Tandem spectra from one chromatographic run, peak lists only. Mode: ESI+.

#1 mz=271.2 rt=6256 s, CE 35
Vs, over 50% | 208.7; 254.4; 213.3; 91.0; 228.0; 163.1
S, 15 to 50% | 119.0; 149.1; 234.6

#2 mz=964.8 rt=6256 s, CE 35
Vs, over 50% | 801.8; 477.2; 946.7; 371.2; 906.5; 856.4
S, 15 to 50% | 473.6; 393.1; 766.8

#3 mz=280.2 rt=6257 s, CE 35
Vs, over 50% | 249.0
W, up to 4% | 249.6; 235.2; 244.5; 108.8

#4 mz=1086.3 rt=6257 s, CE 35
Vs, over 50% | 1068.2; 956.9

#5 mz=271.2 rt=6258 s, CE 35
Vs, over 50% | 147.2; 201.2
S, 15 to 50% | 84.1

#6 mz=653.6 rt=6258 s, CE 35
Vs, over 50% | 604.2; 635.5; 383.4
S, 15 to 50% | 590.4; 337.1; 451.1; 277.4; 201.0; 626.3; 427.4; 639.2; 568.4; 622.4; 419.3; 506.4; 495.4; 384.6; 369.4; 536.3; 186.9; 527.2; 616.8; 518.7; 586.5; 279.1; 463.8
M, 4 to 15% | 636.9; 610.6; 218.9; 523.4; 371.2; 551.4; 357.1; 214.9; 599.5; 229.2

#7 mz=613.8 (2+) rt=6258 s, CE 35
Vs, over 50% | 596.4; 1124.8
S, 15 to 50% | 439.2; 595.3; 582.3; 585.6; 510.0; 480.4; 385.5; 586.3; 563.3; 375.1; 509.4; 356.2; 481.5; 479.1; 345.8; 525.4; 399.7; 467.8; 554.4; 527.5; 570.6; 259.1; 567.8; 578.2
M, 4 to 15% | 298.9; 234.0; 564.5; 243.1; 577.5; 322.8; 538.9; 483.0; 353.2; 550.4

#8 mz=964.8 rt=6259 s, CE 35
Vs, over 50% | 532.7
S, 15 to 50% | 731.5; 581.0; 934.2; 919.0; 625.8; 777.8; 795.6; 902.6; 797.5
M, 4 to 15% | 388.7; 367.5; 684.6

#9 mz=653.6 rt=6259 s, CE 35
Vs, over 50% | 383.2; 586.3; 635.5; 622.4; 604.3; 590.4; 384.4
S, 15 to 50% | 472.3; 572.5; 401.1; 272.2; 215.1; 375.5; 618.5; 562.5; 354.5; 333.3; 509.1; 269.1; 607.4; 603.5; 205.2; 247.2; 257.4; 609.4; 597.1; 264.9; 493.1; 314.2; 254.2; 479.4; 232.9
M, 4 to 15% | 616.9; 636.6; 456.9; 411.4

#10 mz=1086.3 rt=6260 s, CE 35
Vs, over 50% | 880.5; 1029.6; 999.0; 437.5; 810.6; 326.0; 1070.2; 854.6
S, 15 to 50% | 607.7; 932.4; 764.1

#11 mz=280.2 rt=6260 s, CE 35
Vs, over 50% | 249.2
M, 4 to 15% | 248.5
W, up to 4% | 262.3; 244.3; 202.2

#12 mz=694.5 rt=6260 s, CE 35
Vs, over 50% | 663.3
M, 4 to 15% | 659.6; 493.2; 413.4; 645.3
W, up to 4% | 522.3; 589.3; 464.0; 529.6; 539.9

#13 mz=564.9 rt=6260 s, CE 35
Vs, over 50% | 546.7; 327.5; 399.4; 490.5
S, 15 to 50% | 479.4; 497.6; 546.1; 281.5; 392.2; 438.4; 322.2; 528.4; 310.3
M, 4 to 15% | 415.6; 328.5; 515.2; 240.9; 211.2

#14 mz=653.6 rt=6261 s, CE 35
Vs, over 50% | 604.6; 383.2; 635.3
S, 15 to 50% | 449.5; 381.5; 285.3; 355.2; 431.1; 384.5; 491.5; 373.3; 543.5; 401.5; 608.0; 413.0; 351.1; 593.2; 343.2; 477.1; 603.2; 594.6; 389.3; 565.9; 448.3; 583.1
M, 4 to 15% | 400.7; 312.1; 313.6; 196.9; 317.0; 322.9; 293.1; 443.3; 257.0; 333.5; 297.2

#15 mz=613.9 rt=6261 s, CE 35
Vs, over 50% | 596.3
S, 15 to 50% | 597.2; 550.8; 513.3; 567.6; 564.2; 307.5; 492.6; 578.5; 286.9; 511.8; 582.3; 414.4; 349.5; 481.6; 292.1; 555.5; 421.4; 314.9
M, 4 to 15% | 568.5; 510.2; 312.6; 441.1; 527.7; 471.5; 532.4; 531.8; 377.5; 553.7; 466.1; 413.3; 367.2; 574.8; 265.0; 338.2; 488.3

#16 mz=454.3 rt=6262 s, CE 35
Vs, over 50% | 423.2; 213.2; 436.3; 364.5; 145.2; 417.6; 405.2; 409.2; 437.2; 327.4; 202.8; 392.6
S, 15 to 50% | 157.0; 350.2; 408.1; 357.4; 362.3; 391.6; 186.9; 372.6; 277.0; 211.1; 209.3; 243.0; 314.8
M, 4 to 15% | 199.3; 400.9; 221.0

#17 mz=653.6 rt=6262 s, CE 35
Vs, over 50% | 263.0; 491.3
S, 15 to 50% | 517.6; 555.4; 619.4; 605.0; 320.3; 187.1; 636.2; 370.7; 272.1; 587.4; 215.3
M, 4 to 15% | 384.0; 287.5; 533.3

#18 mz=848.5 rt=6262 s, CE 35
Vs, over 50% | 831.2; 831.8
S, 15 to 50% | 627.0; 747.7; 448.6; 759.9; 699.2; 599.8
M, 4 to 15% | 445.2; 774.5

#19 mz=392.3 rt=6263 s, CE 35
Vs, over 50% | 361.1; 342.9; 325.3
S, 15 to 50% | 145.0; 307.3; 374.2; 253.0; 273.0; 289.0; 329.0; 217.0; 334.0; 153.1; 256.0; 313.2; 358.6; 332.2
M, 4 to 15% | 292.1; 291.1; 240.8; 341.4; 283.0; 321.0; 351.2; 306.0; 206.9; 149.1; 213.1; 347.1; 132.9; 192.8; 167.9; 302.9; 242.6; 176.2; 141.2

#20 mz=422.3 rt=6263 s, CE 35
Vs, over 50% | 404.3; 279.5; 391.1
S, 15 to 50% | 265.3; 377.5; 337.3; 355.6; 185.1; 207.3; 357.0; 226.8; 311.2; 380.4; 179.1; 333.5; 372.3; 186.3; 308.2
M, 4 to 15% | 387.3; 227.9; 223.0; 361.3; 155.4; 169.2; 317.4; 335.0; 356.3; 403.4; 373.1; 251.2; 132.6; 405.5; 319.3; 341.0; 143.2; 304.3

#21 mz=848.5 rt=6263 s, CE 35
Vs, over 50% | 831.3
S, 15 to 50% | 633.6; 781.9; 777.4; 460.8; 507.3; 784.5; 529.6; 775.6
M, 4 to 15% | 637.5; 250.9; 419.3; 769.4; 813.4; 787.8; 515.8

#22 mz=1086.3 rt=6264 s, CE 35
Vs, over 50% | 783.3; 863.6; 577.9; 430.4; 429.4
S, 15 to 50% | 868.0; 963.5; 1069.5; 1070.3; 1006.8; 854.0; 847.3; 841.9; 559.2; 968.1; 523.1; 580.0

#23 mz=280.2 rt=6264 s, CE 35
Vs, over 50% | 249.0
M, 4 to 15% | 263.3
W, up to 4% | 173.1; 213.0; 120.1; 226.0; 220.4; 249.7; 231.3

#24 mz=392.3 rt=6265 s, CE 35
Vs, over 50% | 343.1; 361.0; 144.8; 374.2
S, 15 to 50% | 289.1; 325.0; 148.9; 375.0; 185.0; 291.6
M, 4 to 15% | 334.4; 271.3; 216.7; 143.0; 212.9; 288.2; 175.0; 211.0; 191.1; 183.1; 292.4; 145.4; 316.5; 354.1; 193.5; 226.3; 261.4; 151.1; 347.2; 341.1; 168.4; 242.1; 157.2; 153.9; 223.8; 295.0

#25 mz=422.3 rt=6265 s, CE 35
Vs, over 50% | 373.3; 285.1; 265.0; 337.2; 404.3; 355.1; 149.1; 391.2
S, 15 to 50% | 240.9; 309.6; 297.0; 243.5; 161.3; 251.5; 405.0; 357.4; 369.4; 256.9; 229.1; 223.0; 142.7
M, 4 to 15% | 109.8; 261.3; 133.1; 266.1; 380.4; 390.5

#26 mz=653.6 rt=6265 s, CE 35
Vs, over 50% | 383.5; 605.6; 319.2; 636.9; 345.7
S, 15 to 50% | 636.1; 591.2; 601.0; 410.9; 473.6; 282.0; 285.2; 227.1; 505.6; 303.3; 370.2; 619.2; 596.3; 637.5; 554.4; 400.7; 427.2; 561.3; 586.9; 356.3; 391.3; 423.8; 201.2; 371.5
M, 4 to 15% | 552.8; 454.1; 475.2; 623.5; 384.4; 333.6; 237.2

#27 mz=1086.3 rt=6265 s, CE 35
Vs, over 50% | 453.7
S, 15 to 50% | 1043.9; 501.6; 802.4; 916.0

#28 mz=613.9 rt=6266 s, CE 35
Vs, over 50% | 564.6; 596.1; 582.4; 439.4; 479.2
S, 15 to 50% | 532.3; 529.5; 509.5; 369.6; 491.8; 285.5; 481.0; 431.5; 465.2; 595.2; 548.4; 518.4; 523.9; 553.5; 530.3; 325.1; 389.3; 546.4; 265.4; 524.9; 569.3; 337.2; 554.5; 254.8; 483.6; 501.4
M, 4 to 15% | 287.1; 495.2; 220.0; 525.7; 451.2

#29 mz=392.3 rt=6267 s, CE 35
Vs, over 50% | 361.2; 374.6; 145.0; 207.3; 279.3
S, 15 to 50% | 251.3; 343.0; 357.0; 273.1; 347.3; 163.1
M, 4 to 15% | 289.0; 328.6; 278.5; 303.1; 183.2; 316.2; 349.5; 304.1; 274.3

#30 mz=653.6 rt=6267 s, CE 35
Vs, over 50% | 636.3; 605.4; 275.3; 637.0
S, 15 to 50% | 591.6; 623.3; 384.7; 407.5; 319.4; 440.5; 576.0; 485.2; 442.6
M, 4 to 15% | 291.0; 483.3; 563.6; 447.3; 371.7

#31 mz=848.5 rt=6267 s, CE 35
Vs, over 50% | 831.3
S, 15 to 50% | 701.3; 727.1; 315.0; 682.5
M, 4 to 15% | 781.2; 734.3; 802.8; 743.2; 779.4; 829.7; 533.2; 549.1

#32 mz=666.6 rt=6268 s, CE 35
Vs, over 50% | 311.6; 597.5; 650.7; 517.5; 649.1; 388.4; 636.6
S, 15 to 50% | 578.1; 473.5; 315.2; 622.1; 335.3; 395.2; 611.0; 425.2; 631.4; 618.5; 647.4; 609.1; 617.6; 623.4; 246.8
M, 4 to 15% | 566.7; 378.8; 535.2; 591.9; 500.2; 604.2

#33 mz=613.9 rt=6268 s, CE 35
Vs, over 50% | 596.5; 595.5; 299.2
S, 15 to 50% | 578.4; 441.6; 352.9; 409.3; 425.5; 567.2; 457.3; 296.1; 564.1; 195.2; 371.3; 581.5; 568.9; 530.4; 585.9
M, 4 to 15% | 272.3; 546.4

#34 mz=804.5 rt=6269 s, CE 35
Vs, over 50% | 787.4
S, 15 to 50% | 786.6; 743.8; 726.6; 699.0
M, 4 to 15% | 737.4; 397.0; 768.2; 592.4; 655.3; 755.4; 718.8; 586.8; 612.4; 728.1; 320.3; 393.2; 532.4; 409.6; 758.1; 576.7; 249.1; 615.5; 772.2; 405.4; 304.3; 595.6; 762.6
W, up to 4% | 417.0; 363.4; 672.4; 487.0; 496.3; 773.5; 533.4; 719.6

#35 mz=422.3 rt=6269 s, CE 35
Vs, over 50% | 337.3; 391.0; 297.3; 357.4; 404.4; 349.4
S, 15 to 50% | 298.6; 373.2; 386.0; 140.7; 392.9; 315.3; 355.2; 265.3; 201.4; 213.2; 309.2; 272.3; 330.1; 377.2; 405.5; 145.1; 207.2; 339.4; 177.0
M, 4 to 15% | 311.3; 229.0; 287.2; 215.2; 211.1; 341.2; 239.1; 313.2; 384.1; 277.1; 155.8

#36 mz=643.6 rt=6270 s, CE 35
Vs, over 50% | 625.7; 581.4; 467.3
S, 15 to 50% | 602.4; 594.2; 518.6; 423.7; 559.1; 488.6; 371.0; 356.1; 398.5; 597.4; 607.2; 482.2; 585.7; 609.0; 287.2; 434.2; 478.5
M, 4 to 15% | 227.2; 465.1

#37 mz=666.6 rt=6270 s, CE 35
Vs, over 50% | 600.5; 648.9; 649.7; 607.2
S, 15 to 50% | 632.3; 650.4; 253.8; 618.5; 407.2; 495.3; 344.5; 290.0; 312.5; 639.8; 326.3; 283.5; 568.4; 623.3; 223.3; 477.5; 609.1; 597.1; 523.2; 578.1; 547.2; 379.7; 272.3; 313.3; 617.8; 447.4; 531.0
M, 4 to 15% | 636.0; 197.2; 509.2; 419.4; 416.5

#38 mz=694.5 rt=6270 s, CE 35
Vs, over 50% | 663.4
M, 4 to 15% | 676.5; 607.5; 505.5
W, up to 4% | 373.3; 606.8; 613.9; 545.4; 404.8; 383.5; 522.4; 609.5; 672.8

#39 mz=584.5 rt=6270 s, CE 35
Vs, over 50% | 567.2
M, 4 to 15% | 517.4; 435.4; 371.3; 403.5; 433.3; 287.3; 565.6; 279.4; 381.3; 534.3; 535.2
W, up to 4% | 391.5; 489.4; 372.8; 477.3; 540.5; 331.2; 521.3; 394.2; 259.1; 457.6; 502.8; 553.3; 246.9; 543.3; 344.6; 410.4; 505.1; 461.2; 535.8; 519.2; 524.2; 264.7; 539.4; 463.0

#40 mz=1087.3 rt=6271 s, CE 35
Vs, over 50% | 684.9; 1068.6; 817.6; 871.2
S, 15 to 50% | 1051.9; 432.5; 895.6; 605.4; 788.1; 724.1; 355.2; 356.1; 1069.5; 503.8
M, 4 to 15% | 1027.2

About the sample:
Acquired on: LTQ-FT (Thermo Fisher Scientific)
Run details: a blank or control run
Project: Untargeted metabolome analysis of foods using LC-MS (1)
